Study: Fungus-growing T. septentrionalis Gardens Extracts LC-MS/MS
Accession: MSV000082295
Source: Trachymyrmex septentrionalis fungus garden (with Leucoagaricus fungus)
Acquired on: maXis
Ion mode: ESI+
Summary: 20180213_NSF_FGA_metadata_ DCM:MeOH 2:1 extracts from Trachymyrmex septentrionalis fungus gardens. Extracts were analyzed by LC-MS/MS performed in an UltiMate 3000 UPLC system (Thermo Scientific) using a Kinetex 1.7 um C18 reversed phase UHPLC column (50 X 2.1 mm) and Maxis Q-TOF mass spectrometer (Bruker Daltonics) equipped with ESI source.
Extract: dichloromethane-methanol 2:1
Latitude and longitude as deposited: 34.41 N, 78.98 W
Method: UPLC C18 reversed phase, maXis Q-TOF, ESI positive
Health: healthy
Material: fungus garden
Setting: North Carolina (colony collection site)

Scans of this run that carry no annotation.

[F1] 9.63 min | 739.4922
peaks = [(739.489, 100), (575.431, 45), (736.530, 7), (305.101, 7), (737.480, 7), (215.182, 7), (205.084, 7), (576.472, 7), (523.462, 6), (314.186, 6), (190.161, 6), (613.005, 6), (324.150, 6), (418.252, 6), (229.146, 6), (410.934, 6), (225.094, 5), (190.898, 5), (293.064, 5), (597.823, 5), (223.132, 5), (224.088, 5), (330.978, 5), (295.092, 5), (398.171, 5), (565.345, 5), (326.088, 5), (335.223, 5)]

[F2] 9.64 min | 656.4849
peaks = [(656.483, 100), (546.368, 77), (331.125, 48), (352.243, 39), (236.129, 30), (95.088, 27), (487.249, 26), (246.113, 23), (435.246, 22), (408.310, 22), (432.234, 22), (544.365, 21), (264.135, 21), (341.302, 21), (543.006, 20), (545.365, 20), (275.066, 19), (301.293, 19), (469.192, 19), (653.257, 18), (653.361, 18), (433.232, 18), (233.190, 16), (322.137, 16), (552.343, 16), (652.445, 15), (298.957, 15), (636.665, 14)]

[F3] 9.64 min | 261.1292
peaks = [(261.127, 100), (184.098, 23), (219.077, 10), (184.126, 9), (180.132, 8), (202.018, 8), (117.957, 7), (259.156, 7), (172.084, 4)]

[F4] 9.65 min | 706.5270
peaks = [(177.087, 100), (706.536, 50), (337.240, 46), (265.174, 41), (551.503, 34), (594.404, 29), (178.088, 28), (550.409, 18), (425.326, 16), (336.225, 16), (548.392, 13), (392.275, 12), (551.417, 10), (380.969, 10), (193.109, 10), (448.347, 10), (334.203, 10), (549.397, 9), (193.207, 9), (266.173, 9), (591.477, 9), (137.124, 8), (438.273, 8), (378.240, 8), (498.361, 8), (292.133, 7), (520.335, 7), (184.092, 7)]

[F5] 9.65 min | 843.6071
peaks = [(843.615, 100), (783.603, 10), (192.071, 9), (237.060, 8), (762.611, 7), (460.062, 7), (631.497, 7), (731.488, 7), (323.154, 6), (799.053, 6), (238.152, 6), (141.164, 6), (784.611, 6), (425.185, 5), (265.138, 5), (536.186, 5), (319.169, 5), (347.169, 5), (708.629, 5), (761.589, 5), (125.082, 5), (412.174, 5), (599.269, 5), (305.154, 4), (324.134, 4), (365.887, 4), (417.274, 4), (677.515, 4)]

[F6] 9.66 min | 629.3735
peaks = [(629.375, 100), (223.958, 20), (349.050, 14), (457.322, 14), (300.064, 13), (190.899, 13), (501.176, 12), (266.171, 12), (375.036, 12), (372.098, 11), (458.277, 11), (355.071, 11), (357.063, 11), (268.997, 10), (281.050, 10), (223.069, 10), (460.305, 10), (558.001, 9), (335.319, 9), (464.213, 7), (626.025, 7), (302.055, 7), (497.274, 6)]

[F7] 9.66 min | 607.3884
peaks = [(495.267, 100), (496.268, 43), (439.201, 38), (552.334, 22), (383.139, 22), (327.073, 17), (440.203, 16), (604.407, 16), (363.194, 16), (185.084, 15), (271.146, 12), (183.134, 10), (604.079, 10), (146.915, 10), (207.105, 10), (307.103, 9), (310.277, 9), (324.292, 8), (493.272, 8), (401.255, 8), (439.162, 8), (605.135, 8), (276.976, 8), (417.207, 7), (310.309, 7), (262.841, 7), (385.135, 7), (383.971, 6)]

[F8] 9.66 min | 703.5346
peaks = [(177.086, 100), (265.178, 56), (337.233, 48), (193.118, 30), (551.494, 29), (249.152, 16), (550.402, 14), (178.090, 13), (497.388, 12), (178.154, 12), (425.319, 12), (266.176, 11), (426.322, 11), (409.268, 10), (301.063, 10), (701.575, 10), (196.866, 10), (282.219, 9), (439.276, 9), (203.179, 9), (295.104, 9), (418.360, 8), (701.644, 8), (263.922, 8), (579.386, 8), (356.067, 7), (380.203, 7), (550.458, 7)]

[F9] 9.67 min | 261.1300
peaks = [(261.129, 100), (147.078, 11), (173.861, 11), (200.093, 11), (116.972, 10), (220.086, 10), (233.902, 9), (215.883, 7), (200.857, 6), (176.127, 5), (259.110, 4)]

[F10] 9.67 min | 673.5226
peaks = [(337.232, 100), (177.087, 99), (265.176, 40), (193.120, 35), (629.369, 15), (497.388, 14), (338.235, 9), (346.302, 8), (499.387, 8), (575.503, 8), (670.495, 8), (409.295, 6), (251.133, 6), (498.369, 6), (286.279, 5), (576.516, 5), (425.319, 5), (353.269, 5), (149.914, 5), (579.004, 5), (281.222, 5), (351.250, 4), (459.121, 4), (221.029, 4), (266.181, 4), (571.479, 4), (305.234, 4), (410.299, 4)]

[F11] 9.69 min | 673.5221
peaks = [(177.087, 100), (337.234, 41), (193.118, 38), (265.176, 17), (178.091, 10), (497.380, 10), (425.323, 7), (353.266, 6), (338.235, 5), (630.403, 4), (409.294, 4), (191.098, 3), (180.104, 3), (629.379, 3), (498.387, 3), (266.177, 2), (210.156, 2), (353.112, 2), (186.053, 2), (426.328, 2), (670.495, 2)]

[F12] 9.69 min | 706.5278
peaks = [(706.527, 100), (550.413, 33), (337.229, 31), (177.087, 31), (427.206, 21), (338.234, 20), (588.461, 18), (165.050, 17), (358.060, 16), (373.178, 16), (448.331, 16), (179.101, 15), (612.496, 15), (264.232, 14), (362.182, 14), (371.160, 14), (602.009, 14), (178.091, 14), (200.864, 14), (226.958, 13), (357.064, 13), (194.121, 13), (253.255, 13), (276.190, 13), (299.254, 13), (213.105, 13), (704.568, 13), (184.099, 12)]
